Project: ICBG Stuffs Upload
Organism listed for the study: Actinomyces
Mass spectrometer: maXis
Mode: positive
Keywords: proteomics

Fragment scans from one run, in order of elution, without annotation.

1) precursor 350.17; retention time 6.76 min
51.88|357,
123.12|479,
124.11|510,
135.12|449,
136.05|1000,
161.01|357,
201.02|510,
235.13|367,
261.17|418,
284.26|428

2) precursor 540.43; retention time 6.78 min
51.69|178,
102.09|540,
123.12|371,
124.12|267,
283.26|629,
284.27|412,
340.32|1000,
341.31|279,
342.91|193,
366.34|229

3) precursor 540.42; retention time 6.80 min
99.87|184,
102.09|460,
123.11|492,
128.11|327,
283.26|1000,
284.26|209,
340.32|689,
341.33|298,
356.84|187,
449.82|190

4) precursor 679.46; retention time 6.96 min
158.96|371,
266.41|287,
283.26|245,
409.55|240,
452.86|263,
548.34|263,
632.43|270,
677.48|275,
679.43|521,
679.47|1000

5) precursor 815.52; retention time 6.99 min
91.78|193,
259.11|188,
331.18|188,
333.18|253,
340.88|197,
536.24|239,
571.32|197,
752.52|188,
765.24|225,
815.51|1000

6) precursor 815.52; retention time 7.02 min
272.98|226,
386.12|183,
477.80|239,
480.28|204,
507.26|200,
551.29|196,
596.76|200,
620.74|196,
625.45|248,
815.50|1000

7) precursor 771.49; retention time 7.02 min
114.55|161,
158.98|131,
199.09|147,
226.95|286,
594.76|128,
685.35|147,
769.68|133,
771.49|1000,
771.55|136,
771.78|128

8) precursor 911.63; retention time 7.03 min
153.06|193,
290.93|193,
392.15|208,
421.02|208,
661.31|193,
705.70|238,
718.71|198,
732.67|218,
743.78|203,
911.62|1000

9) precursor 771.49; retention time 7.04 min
214.11|197,
287.14|206,
507.27|211,
516.31|232,
526.89|215,
569.22|202,
584.77|232,
643.61|246,
707.65|202,
771.48|1000

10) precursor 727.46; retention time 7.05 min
70.86|147,
101.81|118,
263.17|111,
472.08|111,
521.79|113,
549.14|130,
636.92|118,
641.34|135,
642.35|113,
727.46|1000

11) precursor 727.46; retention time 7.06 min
199.09|106,
203.07|150,
243.12|111,
259.12|106,
315.20|113,
407.15|103,
417.14|103,
636.77|108,
727.46|1000,
727.56|157

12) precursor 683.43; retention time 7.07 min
185.08|155,
198.04|164,
367.20|158,
369.83|139,
487.26|148,
488.76|142,
504.06|146,
506.74|142,
605.30|188,
683.44|1000

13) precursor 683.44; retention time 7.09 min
102.07|110,
111.05|103,
232.10|118,
245.12|107,
272.15|110,
329.06|123,
511.47|107,
578.15|114,
597.32|186,
683.43|1000

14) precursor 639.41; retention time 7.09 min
111.05|215,
131.93|165,
199.09|175,
362.86|202,
371.17|172,
489.29|185,
507.91|175,
553.29|185,
554.29|232,
639.40|1000

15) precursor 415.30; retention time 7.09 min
169.05|194,
181.60|215,
267.20|237,
331.20|215,
359.22|199,
371.24|237,
375.18|306,
406.83|237,
415.25|220,
415.31|1000

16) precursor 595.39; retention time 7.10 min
82.26|337,
112.05|230,
153.09|251,
155.08|219,
181.09|267,
237.12|230,
325.10|225,
418.80|294,
592.37|273,
595.38|1000

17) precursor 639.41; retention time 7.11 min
124.21|73,
156.07|77,
171.06|105,
287.15|101,
310.07|73,
331.17|72,
391.18|73,
553.30|97,
554.30|84,
639.40|1000

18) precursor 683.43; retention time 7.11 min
199.09|399,
200.10|239,
207.35|239,
243.11|266,
283.50|250,
419.21|261,
517.97|271,
660.11|250,
680.41|367,
683.43|1000

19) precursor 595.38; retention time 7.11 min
194.12|131,
232.11|131,
315.22|128,
438.37|156,
506.29|147,
509.27|190,
521.30|128,
578.37|150,
593.39|135,
595.38|1000

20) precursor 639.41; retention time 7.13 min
81.83|143,
258.77|137,
318.55|135,
322.91|146,
344.86|135,
391.17|143,
432.87|132,
513.27|132,
619.45|132,
639.40|1000

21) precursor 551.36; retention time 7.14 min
77.33|242,
99.08|237,
129.09|253,
165.15|232,
168.47|300,
171.07|442,
216.10|447,
371.15|247,
548.34|253,
551.36|1000

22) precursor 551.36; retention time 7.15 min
111.04|112,
118.63|85,
139.07|81,
155.07|89,
156.08|121,
168.09|76,
194.74|78,
199.10|170,
465.25|216,
551.36|1000

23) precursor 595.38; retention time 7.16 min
174.14|195,
186.09|145,
303.14|145,
408.83|138,
509.25|138,
510.26|138,
559.37|154,
591.26|176,
593.42|138,
595.38|1000

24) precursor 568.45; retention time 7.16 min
66.21|281,
88.13|286,
102.09|355,
123.12|261,
144.49|276,
311.29|828,
368.35|1000,
368.40|596,
369.35|453,
438.80|281

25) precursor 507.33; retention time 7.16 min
77.48|208,
107.61|201,
208.00|161,
226.94|161,
272.16|193,
279.12|172,
305.17|182,
421.19|164,
507.03|208,
507.33|1000

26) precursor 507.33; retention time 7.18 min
78.90|81,
102.06|85,
155.07|280,
199.10|108,
227.12|78,
303.15|81,
316.85|79,
421.22|78,
424.21|75,
507.33|1000

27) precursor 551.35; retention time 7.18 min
94.30|132,
127.04|130,
233.08|146,
243.11|138,
267.15|130,
288.15|157,
303.15|154,
412.48|146,
479.25|135,
551.35|1000

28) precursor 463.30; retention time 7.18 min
80.73|216,
98.03|189,
104.48|205,
135.09|212,
177.09|178,
277.18|205,
447.07|178,
461.28|197,
463.30|1000,
463.37|178

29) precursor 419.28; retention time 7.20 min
71.07|89,
72.57|81,
171.06|82,
211.10|79,
222.92|100,
293.13|140,
294.45|102,
361.29|81,
389.60|81,
419.27|1000

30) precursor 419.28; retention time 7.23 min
106.37|67,
155.07|110,
222.90|67,
282.48|67,
293.14|121,
300.49|73,
332.15|77,
333.15|70,
361.27|71,
419.27|1000

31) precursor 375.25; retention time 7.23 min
59.75|121,
73.24|121,
108.09|150,
171.09|172,
222.90|126,
253.08|145,
263.12|158,
278.81|123,
305.19|123,
375.25|1000

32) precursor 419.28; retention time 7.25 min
118.97|150,
127.04|126,
187.73|126,
231.14|184,
240.91|138,
275.12|163,
302.89|126,
319.16|135,
401.87|123,
419.28|1000

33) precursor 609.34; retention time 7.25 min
182.08|130,
261.11|183,
322.85|116,
330.06|116,
331.23|159,
352.86|122,
371.19|113,
414.84|119,
568.67|188,
609.33|1000

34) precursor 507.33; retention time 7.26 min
181.08|287,
193.08|605,
208.00|350,
246.13|299,
314.03|388,
342.88|280,
371.15|408,
390.18|293,
391.28|331,
507.32|1000

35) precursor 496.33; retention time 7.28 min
143.11|251,
155.08|225,
158.96|340,
183.12|230,
206.11|283,
209.08|262,
256.13|236,
263.93|278,
430.25|262,
496.32|1000

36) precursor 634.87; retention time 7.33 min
158.96|200,
226.95|1000,
305.21|234,
317.89|215,
330.90|229,
372.17|224,
379.22|224,
455.09|273,
458.79|302,
632.28|268

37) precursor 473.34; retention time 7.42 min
123.08|268,
135.00|307,
163.04|240,
232.10|274,
361.18|246,
369.13|307,
407.13|240,
413.31|285,
473.34|1000,
473.39|318

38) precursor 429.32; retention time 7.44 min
158.96|139,
158.99|230,
161.10|230,
187.06|244,
217.91|265,
226.96|178,
357.24|165,
363.71|156,
429.31|1000,
429.38|178

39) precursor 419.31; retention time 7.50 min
126.06|519,
171.06|442,
179.16|1000,
211.07|414,
221.07|394,
263.16|433,
319.20|529,
331.30|356,
363.27|423,
417.34|365

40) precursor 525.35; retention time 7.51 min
107.05|283,
226.11|289,
244.90|242,
273.16|242,
362.84|258,
435.22|227,
489.81|263,
507.28|273,
522.41|253,
525.34|1000

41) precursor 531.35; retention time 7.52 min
158.98|350,
233.11|343,
419.15|401,
476.28|328,
495.86|343,
516.28|380,
529.47|336,
531.36|1000,
531.38|431,
531.39|460

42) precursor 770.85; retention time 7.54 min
158.97|440,
226.95|1000,
254.05|227,
277.17|218,
346.09|218,
350.88|227,
362.91|370,
442.82|250,
565.30|259,
700.66|218

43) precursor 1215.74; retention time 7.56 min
357.15|533,
621.31|533,
671.43|511,
811.29|622,
813.15|511,
838.74|611,
898.45|633,
958.67|522,
961.17|667,
1215.72|1000

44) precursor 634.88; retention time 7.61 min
158.47|213,
158.96|262,
205.12|231,
225.69|218,
226.95|1000,
371.15|196,
428.24|191,
497.23|204,
598.39|218,
599.42|213

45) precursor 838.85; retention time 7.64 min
86.89|263,
147.08|269,
158.96|316,
219.10|269,
226.95|1000,
371.15|333,
630.75|269,
707.67|281,
724.47|322,
761.72|322

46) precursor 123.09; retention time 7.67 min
86.75|427,
94.06|388,
107.08|1000,
111.89|252,
121.09|534

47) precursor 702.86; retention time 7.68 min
111.08|283,
158.96|528,
226.95|1000,
231.06|283,
362.95|294,
501.38|267,
565.77|289,
612.92|378,
644.39|311,
700.47|289

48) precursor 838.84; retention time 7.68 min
45.46|190,
158.96|168,
226.95|1000,
362.93|180,
362.96|174,
492.83|165,
547.40|146,
596.39|177,
618.75|171,
629.55|146

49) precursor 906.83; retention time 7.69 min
61.17|250,
158.96|318,
226.95|1000,
228.95|250,
325.15|256,
362.92|881,
430.91|250,
439.09|244,
498.90|284,
905.29|335

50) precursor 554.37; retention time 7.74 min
115.90|173,
140.95|161,
262.90|173,
333.87|165,
439.16|249,
551.35|157,
551.65|281,
552.35|245,
554.37|1000,
554.67|165

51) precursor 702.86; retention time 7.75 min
151.08|162,
158.97|668,
226.95|1000,
294.98|127,
378.22|146,
445.25|133,
465.81|149,
579.98|133,
609.70|143,
641.04|133

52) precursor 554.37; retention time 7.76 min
158.96|244,
209.09|238,
225.04|314,
481.25|244,
531.34|302,
545.35|349,
551.35|349,
551.82|244,
554.37|1000,
554.66|244

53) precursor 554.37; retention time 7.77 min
156.61|189,
226.04|203,
227.03|198,
227.08|261,
327.20|194,
333.13|207,
457.27|198,
481.27|221,
532.01|288,
554.37|1000

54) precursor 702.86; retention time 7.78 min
111.73|195,
158.96|542,
175.03|183,
226.95|1000,
245.15|202,
402.43|183,
418.87|198,
493.35|191,
644.56|179,
699.96|198

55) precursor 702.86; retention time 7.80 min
50.07|172,
158.96|393,
186.89|198,
187.12|187,
226.95|1000,
244.90|191,
264.23|176,
575.43|176,
670.45|195,
701.13|210

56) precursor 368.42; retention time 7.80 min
106.79|194,
135.42|194,
237.11|223,
268.31|219,
273.48|58,
273.97|53,
278.00|194,
324.32|189,
360.21|233,
368.42|1000

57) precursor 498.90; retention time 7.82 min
68.53|374,
90.98|641,
123.08|435,
147.29|397,
158.96|1000,
184.89|359,
226.95|557,
280.90|405,
371.17|344,
497.39|344

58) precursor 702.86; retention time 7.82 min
158.96|437,
226.95|1000,
227.95|182,
230.93|187,
294.94|175,
342.23|194,
395.32|171,
417.37|187,
476.87|175,
681.40|187

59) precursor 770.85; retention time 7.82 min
145.11|157,
158.16|215,
174.94|167,
226.95|1000,
235.47|157,
495.83|212,
534.81|160,
652.77|174,
740.72|164,
761.16|184

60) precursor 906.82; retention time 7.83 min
147.07|203,
158.96|226,
226.95|1000,
294.93|316,
294.96|203,
359.02|188,
362.57|195,
362.93|654,
430.91|312,
621.39|195

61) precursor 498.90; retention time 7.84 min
92.74|417,
128.95|467,
158.97|1000,
162.94|717,
173.10|450,
174.94|467,
224.93|408,
226.95|600,
231.14|450,
497.36|483

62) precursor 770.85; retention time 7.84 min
158.96|797,
159.00|236,
226.95|1000,
263.13|219,
393.21|203,
409.16|240,
489.83|215,
526.82|223,
532.32|240,
589.07|211

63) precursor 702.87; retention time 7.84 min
158.96|278,
226.95|1000,
227.95|121,
263.17|132,
302.85|135,
385.28|129,
433.24|137,
608.20|126,
634.80|121,
672.95|126

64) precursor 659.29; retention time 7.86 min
197.11|95,
230.93|95,
339.18|96,
379.17|113,
426.62|95,
598.45|95,
639.44|96,
641.44|109,
659.29|1000,
659.42|150

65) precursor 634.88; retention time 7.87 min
147.11|406,
158.96|694,
226.95|541,
337.02|781,
338.02|234,
393.08|991,
469.12|181,
525.18|962,
581.23|1000,
582.26|247

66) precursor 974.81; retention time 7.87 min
135.00|237,
226.95|329,
336.19|261,
337.15|280,
362.92|256,
430.92|406,
659.29|1000,
660.28|300,
660.37|242,
749.73|242

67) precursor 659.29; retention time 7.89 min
91.29|16,
301.11|16,
303.30|14,
391.16|36,
392.33|17,
516.61|16,
546.35|17,
566.44|15,
603.08|14,
659.29|1000

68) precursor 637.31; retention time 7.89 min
147.12|297,
163.01|163,
239.04|145,
337.02|1000,
338.03|216,
393.08|500,
525.18|413,
526.18|181,
581.24|675,
582.25|429

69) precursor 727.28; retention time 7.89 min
99.07|61,
252.88|57,
391.16|51,
659.29|1000,
660.29|541,
661.29|113,
670.96|54,
677.29|88,
685.44|57,
725.07|53

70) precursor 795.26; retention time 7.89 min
90.97|61,
567.05|62,
659.29|1000,
659.39|82,
659.58|86,
660.29|321,
661.30|68,
677.28|82,
728.29|69,
763.40|120

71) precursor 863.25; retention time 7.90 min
99.56|226,
158.93|278,
158.97|1000,
191.69|248,
226.95|822,
495.31|244,
659.29|865,
661.30|287,
677.30|296,
727.28|230

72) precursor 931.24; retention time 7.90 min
156.92|302,
158.96|778,
184.88|265,
207.11|307,
226.95|1000,
371.18|265,
659.28|942,
660.31|476,
727.26|265,
727.30|434

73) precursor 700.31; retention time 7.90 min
158.96|59,
226.95|102,
391.17|50,
659.29|1000,
660.29|469,
661.29|98

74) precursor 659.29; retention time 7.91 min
158.97|65,
349.17|62,
391.16|71,
420.86|61,
460.82|57,
575.77|66,
628.75|83,
659.29|1000,
659.47|85,
659.59|78

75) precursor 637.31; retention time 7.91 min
147.12|266,
158.96|317,
163.01|272,
226.95|331,
239.05|627,
337.02|1000,
393.08|417,
525.17|814,
581.24|811,
582.25|741

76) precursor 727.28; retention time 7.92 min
143.77|172,
302.25|188,
561.32|201,
580.02|150,
659.29|1000,
660.28|503,
661.29|153,
685.46|178,
714.71|169,
727.44|226

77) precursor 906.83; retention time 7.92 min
63.97|185,
126.07|263,
137.33|206,
158.96|375,
226.95|1000,
362.93|268,
430.92|271,
608.35|185,
611.28|181,
902.61|181

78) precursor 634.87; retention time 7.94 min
103.19|220,
107.69|172,
134.67|182,
158.96|459,
162.96|189,
226.95|1000,
228.97|226,
581.23|355,
587.36|206,
617.15|223

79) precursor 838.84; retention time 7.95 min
158.96|607,
211.97|268,
219.16|249,
226.95|1000,
354.26|225,
362.93|335,
367.91|244,
430.91|407,
519.35|249,
669.75|297

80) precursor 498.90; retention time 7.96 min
68.94|309,
158.96|1000,
214.12|275,
223.09|282,
226.95|269,
230.92|436,
231.03|335,
255.11|369,
317.17|342,
496.25|275

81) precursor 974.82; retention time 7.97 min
75.08|267,
143.15|244,
152.53|244,
175.86|249,
226.95|1000,
362.93|561,
430.91|371,
542.89|231,
704.96|285,
888.61|235

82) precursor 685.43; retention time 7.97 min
128.95|915,
179.00|732,
251.12|563,
252.02|634,
291.14|662,
320.19|620,
683.40|592,
685.44|915,
685.51|1000,
685.64|676

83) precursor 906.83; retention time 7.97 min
67.26|193,
67.74|172,
158.96|365,
226.95|1000,
228.96|182,
304.46|193,
362.92|312,
362.95|239,
652.78|242,
906.59|175

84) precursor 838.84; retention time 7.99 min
90.98|181,
122.75|202,
158.97|351,
226.95|1000,
227.96|192,
297.00|174,
415.28|160,
430.92|216,
434.78|259,
478.19|174

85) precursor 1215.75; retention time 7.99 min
254.90|365,
289.13|424,
501.07|356,
519.14|458,
770.38|458,
798.77|373,
864.13|449,
932.06|415,
1102.59|373,
1215.75|1000

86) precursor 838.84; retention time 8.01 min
56.84|135,
78.26|132,
113.93|125,
158.97|249,
170.11|140,
226.95|1000,
289.24|130,
291.12|135,
362.93|328,
797.53|135

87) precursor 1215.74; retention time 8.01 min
226.95|337,
294.94|386,
667.26|266,
678.80|250,
751.74|250,
801.77|261,
864.71|277,
867.74|266,
951.71|255,
1215.75|1000

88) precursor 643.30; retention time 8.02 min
226.95|654,
371.15|1000,
389.17|519,
448.92|577,
460.19|519,
473.38|577,
627.40|548,
640.42|558,
641.43|952,
643.29|865

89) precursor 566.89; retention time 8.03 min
156.94|192,
158.96|1000,
193.13|218,
226.95|837,
228.97|273,
298.34|218,
403.32|192,
481.36|188,
564.38|354,
564.84|196

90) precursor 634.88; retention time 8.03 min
123.96|260,
158.96|1000,
179.11|250,
222.91|240,
226.95|701,
251.15|240,
417.33|235,
565.37|265,
633.37|250,
635.09|319

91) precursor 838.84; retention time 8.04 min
110.70|168,
140.21|171,
158.96|371,
171.20|200,
226.95|1000,
294.93|277,
362.93|210,
430.92|219,
430.92|290,
646.78|168

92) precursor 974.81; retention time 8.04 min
88.21|239,
158.96|243,
226.95|1000,
227.96|288,
294.94|310,
362.93|416,
430.90|500,
431.93|217,
434.87|265,
498.89|314

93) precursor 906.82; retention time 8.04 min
148.66|227,
158.96|722,
176.97|227,
226.95|1000,
227.96|352,
294.93|315,
362.92|718,
430.92|319,
624.88|241,
671.28|227

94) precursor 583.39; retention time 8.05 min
101.06|410,
158.96|647,
161.14|417,
199.13|352,
240.93|432,
262.91|518,
512.83|424,
560.71|453,
583.38|1000,
583.58|367

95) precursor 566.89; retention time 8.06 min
77.33|477,
135.00|331,
137.13|344,
158.97|530,
159.99|344,
165.17|364,
178.99|338,
226.95|1000,
228.95|384,
235.13|351

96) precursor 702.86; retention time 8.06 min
158.96|558,
226.95|1000,
362.92|243,
403.81|141,
445.37|136,
693.76|141,
698.97|141,
699.54|157,
700.46|144,
700.98|225

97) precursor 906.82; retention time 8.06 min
158.97|307,
226.95|1000,
227.95|357,
362.92|441,
456.83|257,
505.41|251,
546.40|262,
614.46|268,
724.67|324,
732.78|251

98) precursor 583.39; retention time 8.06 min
92.30|329,
195.09|329,
223.78|309,
243.94|296,
251.14|296,
262.91|434,
455.87|322,
519.61|349,
581.49|342,
583.39|1000

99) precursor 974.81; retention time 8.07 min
127.14|267,
179.98|263,
226.52|221,
226.95|1000,
230.93|230,
362.92|571,
430.92|525,
506.84|207,
615.33|207,
794.74|212

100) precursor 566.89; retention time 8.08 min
104.95|233,
151.90|196,
158.96|831,
226.95|1000,
239.09|224,
302.84|201,
430.38|251,
431.25|215,
447.30|256,
459.37|269

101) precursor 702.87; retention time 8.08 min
55.73|146,
109.30|143,
158.96|291,
204.63|176,
222.55|151,
226.95|1000,
659.28|143,
682.14|140,
699.44|179,
700.52|140

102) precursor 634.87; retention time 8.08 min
153.09|190,
158.96|1000,
194.12|190,
226.95|720,
227.95|299,
230.93|213,
445.29|202,
452.60|224,
632.50|399,
632.68|209

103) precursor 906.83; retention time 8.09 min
70.78|146,
121.35|111,
158.97|276,
218.92|134,
226.95|1000,
294.94|109,
430.92|274,
573.35|109,
606.47|116,
765.51|109

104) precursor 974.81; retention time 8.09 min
158.96|390,
226.95|1000,
362.93|779,
396.05|244,
430.91|488,
498.89|465,
506.84|244,
562.28|239,
566.87|239,
866.26|244

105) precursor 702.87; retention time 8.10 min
113.15|156,
158.96|874,
190.07|150,
207.13|156,
226.95|1000,
226.97|145,
321.19|140,
349.18|169,
671.68|198,
700.94|145

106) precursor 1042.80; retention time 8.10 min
226.95|1000,
228.95|253,
362.91|273,
430.91|247,
498.89|438,
534.29|247,
634.86|273,
753.84|330,
763.41|273,
864.77|237

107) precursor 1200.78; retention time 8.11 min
65.30|387,
158.96|1000,
226.96|394,
279.12|336,
469.15|328,
472.13|372,
543.39|350,
569.35|343,
684.26|372,
1200.77|818

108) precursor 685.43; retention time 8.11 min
230.93|302,
251.13|297,
389.25|286,
416.90|308,
483.39|302,
563.03|308,
664.46|335,
682.71|297,
683.63|335,
685.44|1000

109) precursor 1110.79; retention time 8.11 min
67.91|365,
125.11|339,
150.15|286,
158.98|265,
226.95|1000,
362.92|571,
430.91|519,
566.88|392,
676.22|265,
725.76|249

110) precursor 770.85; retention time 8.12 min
123.21|153,
158.96|561,
226.95|1000,
251.13|128,
281.14|150,
362.92|206,
419.39|150,
721.48|142,
746.50|175,
750.48|153

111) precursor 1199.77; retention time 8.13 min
75.07|277,
226.95|205,
242.92|232,
349.17|210,
568.43|245,
753.70|210,
901.31|241,
910.67|223,
921.57|214,
1199.76|1000

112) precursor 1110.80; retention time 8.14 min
79.93|251,
135.01|282,
158.97|467,
205.12|267,
226.95|1000,
295.12|282,
430.92|667,
566.88|261,
566.89|349,
819.72|267

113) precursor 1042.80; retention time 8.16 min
158.96|419,
163.96|310,
226.95|1000,
362.92|729,
430.90|405,
441.16|214,
456.83|257,
727.88|214,
731.26|310,
781.38|229

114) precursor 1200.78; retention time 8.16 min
226.95|361,
293.14|189,
386.94|216,
410.85|220,
636.32|194,
712.39|194,
800.23|229,
955.30|207,
957.82|207,
1200.79|1000

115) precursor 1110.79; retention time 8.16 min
48.26|454,
147.33|362,
158.07|354,
158.97|346,
164.92|385,
174.94|354,
226.95|1000,
232.68|354,
806.27|362,
813.69|362

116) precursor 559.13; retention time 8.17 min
116.21|382,
132.99|455,
137.06|390,
158.97|496,
226.95|366,
292.15|390,
557.40|561,
557.46|374,
559.13|1000,
559.51|577

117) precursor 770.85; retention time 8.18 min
158.96|371,
163.00|91,
226.95|1000,
227.96|88,
294.94|104,
362.93|142,
376.04|91,
499.15|95,
617.34|111,
699.76|98

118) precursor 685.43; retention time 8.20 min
137.04|372,
158.98|442,
182.32|450,
226.95|380,
298.24|481,
319.26|426,
320.96|364,
598.38|403,
685.44|1000,
685.60|589
